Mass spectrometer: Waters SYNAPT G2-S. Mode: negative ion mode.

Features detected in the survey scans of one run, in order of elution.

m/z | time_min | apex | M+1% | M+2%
181.991 | 11.64 | 1.6e2 | - | -
830.661 | 11.64 | 1.1e2 | - | -
239.067 | 11.72 | 3.1e2 | - | -
432.859 | 11.72 | 3.0e2 | - | -
410.861 | 11.72 | 2.9e2 | - | -
736.761 | 11.72 | 2.5e2 | - | -
250.966 | 11.72 | 2.0e2 | - | -
606.872 | 11.72 | 1.8e2 | - | -
810.750 | 11.72 | 1.2e2 | - | -
249.964 | 11.78 | 4.8e2 | - | -
696.771 | 11.78 | 3.3e2 | - | -
537.887 | 11.78 | 3.1e2 | - | -
490.813 | 11.78 | 2.6e2 | - | -
798.798 | 11.78 | 2.3e2 | - | -
668.758 | 11.78 | 2.2e2 | - | -
237.034 | 11.78 | 2.0e2 | - | -
279.162 | 11.85 | 2.9e2 | - | -
712.745 | 11.85 | 2.7e2 | - | -
195.051 | 11.85 | 1.4e2 | - | -
795.707 | 11.85 | 1.2e2 | - | -
196.025 | 11.91 | 3.5e2 | - | -
383.192 | 11.91 | 2.3e2 | - | -
100.926 | 11.91 | 2.1e2 | - | -
119.035 | 11.91 | 1.3e2 | - | -
134.061 | 11.97 | 3.0e2 | - | -
168.990 | 11.97 | 2.9e2 | - | -
553.861 | 11.97 | 2.7e2 | - | -
526.849 | 11.97 | 2.7e2 | - | -
321.211 | 11.97 | 2.6e2 | - | -
280.989 | 11.97 | 2.4e2 | - | -
444.888 | 11.97 | 2.1e2 | - | -
417.887 | 12.05 | 1.4e2 | - | -
179.055 | 12.10 | 2.8e2 | - | -
360.972 | 12.10 | 2.3e2 | - | -
341.005 | 12.10 | 2.2e2 | - | -
318.951 | 12.10 | 2.1e2 | - | -
280.909 | 12.18 | 5.4e2 | - | -
834.743 | 12.18 | 2.0e2 | - | -
844.676 | 12.18 | 2.0e2 | - | -
844.763 | 12.18 | 1.4e2 | - | -
460.864 | 12.24 | 3.1e2 | - | -
128.035 | 12.24 | 2.6e2 | - | -
114.990 | 12.24 | 2.4e2 | - | -
686.738 | 12.24 | 1.8e2 | - | -
296.889 | 12.24 | 1.7e2 | - | -
283.111 | 12.24 | 1.6e2 | - | -
840.773 | 12.32 | 7.0e2 | 30 | -
756.818 | 12.32 | 6.0e2 | - | -
600.774 | 12.32 | 4.2e2 | - | -
588.890 | 12.32 | 4.2e2 | - | -
780.726 | 12.32 | 4.0e2 | - | -
502.842 | 12.32 | 3.1e2 | - | -
225.956 | 12.32 | 3.0e2 | - | -
684.741 | 12.32 | 2.7e2 | - | -
197.961 | 12.32 | 1.9e2 | - | -
381.229 | 12.38 | 7.7e2 | - | -
490.810 | 12.38 | 2.1e2 | - | -
132.901 | 12.38 | 2.0e2 | - | -
502.844 | 12.43 | 2.4e2 | - | -
180.923 | 12.43 | 1.8e2 | - | -
294.180 | 12.43 | 1.5e2 | - | -
706.792 | 12.43 | 1.5e2 | - | -
444.933 | 12.43 | 1.4e2 | - | -
516.809 | 12.51 | 2.7e2 | - | -
843.751 | 12.51 | 2.3e2 | - | -
846.715 | 12.57 | 3.4e2 | - | -
338.867 | 12.57 | 2.7e2 | - | -
816.768 | 12.57 | 2.1e2 | - | -
236.959 | 12.57 | 1.9e2 | - | -
309.169 | 12.57 | 1.7e2 | - | -
270.881 | 12.57 | 1.5e2 | - | -
422.827 | 12.57 | 1.2e2 | - | -
349.897 | 12.57 | 1.2e2 | - | -
710.747 | 12.65 | 4.8e2 | - | -
246.038 | 12.65 | 4.6e2 | - | -
544.822 | 12.65 | 3.3e2 | - | -
324.889 | 12.65 | 3.2e2 | - | -
356.157 | 12.65 | 2.1e2 | - | -
256.902 | 12.65 | 1.9e2 | - | -
364.874 | 12.65 | 1.7e2 | - | -
464.809 | 12.65 | 1.4e2 | - | -
798.792 | 12.65 | 1.3e2 | - | -
722.774 | 12.71 | 3.1e2 | - | -
518.817 | 12.71 | 2.9e2 | - | -
353.198 | 12.71 | 2.2e2 | - | -
311.200 | 12.71 | 2.2e2 | - | -
185.043 | 12.71 | 2.1e2 | - | -
810.686 | 12.71 | 1.9e2 | - | -
233.154 | 12.71 | 1.7e2 | - | -
277.067 | 12.71 | 1.4e2 | - | -
157.012 | 12.79 | 6.8e2 | - | -
554.852 | 12.79 | 4.3e2 | - | -
574.776 | 12.79 | 2.6e2 | - | -
265.875 | 12.79 | 2.4e2 | - | -
757.821 | 12.79 | 2.2e2 | - | -
662.833 | 12.79 | 2.1e2 | - | -
836.690 | 12.79 | 1.8e2 | - | -
185.006 | 12.79 | 1.8e2 | - | -
233.972 | 12.79 | 1.7e2 | - | -
244.083 | 12.79 | 1.4e2 | - | -
181.002 | 12.79 | 1.3e2 | - | -
389.160 | 12.84 | 4.6e2 | - | -
292.986 | 12.84 | 4.4e2 | - | -
558.801 | 12.84 | 4.0e2 | - | -
235.021 | 12.84 | 2.3e2 | - | -
408.851 | 12.84 | 2.1e2 | - | -
434.855 | 12.84 | 1.9e2 | - | -
206.990 | 12.84 | 1.9e2 | - | -
173.082 | 12.84 | 1.9e2 | - | -
364.869 | 12.90 | 3.3e2 | - | -
796.703 | 12.90 | 2.9e2 | - | -
770.699 | 12.90 | 2.1e2 | - | -
602.778 | 12.90 | 1.6e2 | - | -
138.020 | 12.98 | 4.4e2 | - | -
121.030 | 12.98 | 3.6e2 | - | -
220.954 | 12.98 | 3.0e2 | - | -
364.862 | 12.98 | 2.7e2 | - | -
426.832 | 12.98 | 2.2e2 | - | -
244.975 | 12.98 | 2.0e2 | - | -
195.066 | 12.98 | 2.0e2 | - | -
137.025 | 12.98 | 1.2e2 | - | -
213.015 | 13.04 | 7.4e2 | - | -
213.039 | 13.04 | 3.3e2 | - | -
762.769 | 13.04 | 2.2e2 | - | -
196.024 | 13.12 | 4.0e2 | - | -
145.923 | 13.12 | 2.8e2 | - | -
263.877 | 13.12 | 2.6e2 | - | -
197.991 | 13.12 | 2.1e2 | - | -
736.750 | 13.17 | 6.8e2 | - | -
644.755 | 13.17 | 2.7e2 | - | -
586.804 | 13.17 | 2.6e2 | - | -
279.162 | 13.25 | 1.3e3 | - | -
129.976 | 13.25 | 1.1e3 | - | -
293.179 | 13.25 | 1.0e3 | - | -
432.855 | 13.25 | 9.5e2 | - | -
804.736 | 13.25 | 8.9e2 | - | -
322.892 | 13.25 | 8.8e2 | - | -
183.011 | 13.25 | 8.3e2 | - | -
778.733 | 13.25 | 6.8e2 | - | -
406.853 | 13.25 | 5.1e2 | - | -
668.754 | 13.25 | 4.9e2 | - | -
553.860 | 13.25 | 4.8e2 | - | -
476.837 | 13.25 | 4.2e2 | - | -
823.760 | 13.25 | 3.6e2 | - | -
395.128 | 13.25 | 3.3e2 | - | -
125.928 | 13.25 | 2.8e2 | - | -
560.798 | 13.25 | 2.7e2 | - | -
197.964 | 13.25 | 2.2e2 | - | -
379.154 | 13.31 | 2.4e3 | - | -
348.894 | 13.31 | 2.0e3 | - | -
309.173 | 13.31 | 1.9e3 | - | -
306.918 | 13.31 | 1.7e3 | - | -
500.843 | 13.31 | 1.6e3 | - | -
652.789 | 13.31 | 1.6e3 | - | -
321.209 | 13.31 | 1.3e3 | - | -
526.852 | 13.31 | 1.1e3 | - | -
196.947 | 13.31 | 9.9e2 | - | -
846.724 | 13.31 | 9.8e2 | 25 | 48
762.761 | 13.31 | 9.5e2 | - | -
486.866 | 13.31 | 8.5e2 | - | -
584.803 | 13.31 | 8.3e2 | - | -
570.826 | 13.31 | 7.9e2 | - | -
806.739 | 13.31 | 7.2e2 | - | -
773.794 | 13.31 | 7.0e2 | - | -
642.761 | 13.31 | 6.3e2 | - | -
621.846 | 13.31 | 6.0e2 | - | -
425.255 | 13.31 | 5.4e2 | - | -
515.129 | 13.31 | 5.4e2 | - | -
738.750 | 13.31 | 5.3e2 | - | -
628.785 | 13.31 | 5.3e2 | - | -
654.790 | 13.31 | 4.9e2 | - | -
212.911 | 13.31 | 3.3e2 | - | -
822.712 | 13.31 | 3.0e2 | - | -
818.743 | 13.31 | 2.4e2 | - | -
296.872 | 13.31 | 2.0e2 | - | -
838.730 | 13.31 | 1.6e2 | - | -
392.876 | 13.37 | 5.0e2 | - | -
668.767 | 13.37 | 4.4e2 | - | -
114.989 | 13.45 | 6.8e2 | - | -
670.755 | 13.45 | 5.8e2 | - | -
118.966 | 13.45 | 3.5e2 | - | -
134.865 | 13.51 | 2.0e3 | - | -
132.868 | 13.51 | 1.7e3 | - | -
136.862 | 13.51 | 7.5e2 | - | -
372.901 | 13.51 | 3.1e2 | - | -
118.927 | 13.59 | 1.5e3 | - | -
245.066 | 13.59 | 1.4e3 | - | -
164.927 | 13.59 | 1.3e3 | - | -
168.989 | 13.59 | 1.2e3 | - | -
184.876 | 13.59 | 8.7e2 | - | -
135.971 | 13.59 | 6.5e2 | - | -
149.994 | 13.59 | 5.3e2 | - | -
250.839 | 13.59 | 2.9e2 | - | -
280.620 | 13.64 | 1.1e3 | - | -
173.870 | 13.64 | 7.1e2 | - | -
351.163 | 13.64 | 6.9e2 | - | -
232.059 | 13.64 | 6.0e2 | - | -
265.828 | 13.64 | 3.8e2 | - | -
471.112 | 13.64 | 2.7e2 | - | -
134.062 | 13.64 | 2.2e2 | - | -
